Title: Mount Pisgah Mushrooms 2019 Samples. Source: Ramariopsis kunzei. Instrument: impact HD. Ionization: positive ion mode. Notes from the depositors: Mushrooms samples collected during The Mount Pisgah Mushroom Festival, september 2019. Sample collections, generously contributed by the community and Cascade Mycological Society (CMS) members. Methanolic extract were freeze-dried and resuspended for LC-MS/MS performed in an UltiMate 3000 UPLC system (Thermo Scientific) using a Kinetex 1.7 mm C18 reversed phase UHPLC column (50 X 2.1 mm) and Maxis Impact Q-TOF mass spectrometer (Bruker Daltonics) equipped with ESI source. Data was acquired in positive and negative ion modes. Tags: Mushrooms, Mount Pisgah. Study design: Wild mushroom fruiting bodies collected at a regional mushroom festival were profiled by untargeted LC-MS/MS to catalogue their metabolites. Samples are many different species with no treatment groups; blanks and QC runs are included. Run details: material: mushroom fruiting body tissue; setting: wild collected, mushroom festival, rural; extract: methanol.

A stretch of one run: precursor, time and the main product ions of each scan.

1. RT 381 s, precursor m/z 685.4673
293.200 3
317.199 4
335.210 2
337.263 3
353.220 2
373.226 2
391.238 2
682.466 4
683.452 15
685.467 100

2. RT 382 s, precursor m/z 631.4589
277.203 10
317.198 16
319.215 16
335.209 15
611.427 10
613.444 8
613.480 7
628.428 19
629.439 67
631.455 100

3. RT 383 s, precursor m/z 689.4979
293.199 3
310.229 2
353.221 2
380.309 4
407.322 2
409.251 2
492.401 3
686.470 16
687.481 31
689.498 100

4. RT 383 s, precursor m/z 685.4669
184.056 4
277.204 4
293.200 12
317.199 10
333.193 5
337.265 5
373.228 5
407.320 5
683.451 92
685.466 100

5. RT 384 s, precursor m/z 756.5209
135.095 3
184.054 3
261.208 6
263.224 4
293.199 14
317.237 10
337.265 5
597.487 100
598.490 46
599.492 11

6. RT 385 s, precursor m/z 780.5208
175.129 14
184.056 15
293.200 12
303.221 29
359.250 51
360.254 15
597.486 34
598.492 12
639.499 100
640.502 52

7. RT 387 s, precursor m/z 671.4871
184.057 1
293.198 2
301.203 1
319.214 5
320.219 1
375.243 5
376.245 1
643.418 4
669.469 6
671.487 100

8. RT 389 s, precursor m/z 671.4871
293.199 2
317.197 1
319.214 3
375.243 4
379.203 1
406.303 1
643.420 3
668.417 1
669.471 11
671.487 100

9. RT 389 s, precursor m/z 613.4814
175.129 7
230.159 10
293.199 8
317.199 9
335.210 11
521.432 11
595.433 100
596.437 43
597.434 14
611.428 27

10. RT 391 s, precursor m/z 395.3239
157.081 35
197.115 22
211.131 37
249.150 51
250.157 43
251.165 37
253.181 21
375.296 100
376.300 40
377.310 22

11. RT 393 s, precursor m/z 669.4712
293.199 1
317.199 6
318.201 1
373.227 4
374.229 1
375.241 1
666.500 4
667.461 1
667.501 2
669.471 100

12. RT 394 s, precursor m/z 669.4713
277.203 1
293.200 2
303.222 3
317.199 9
318.201 2
373.227 4
666.500 6
667.455 2
667.503 2
669.471 100
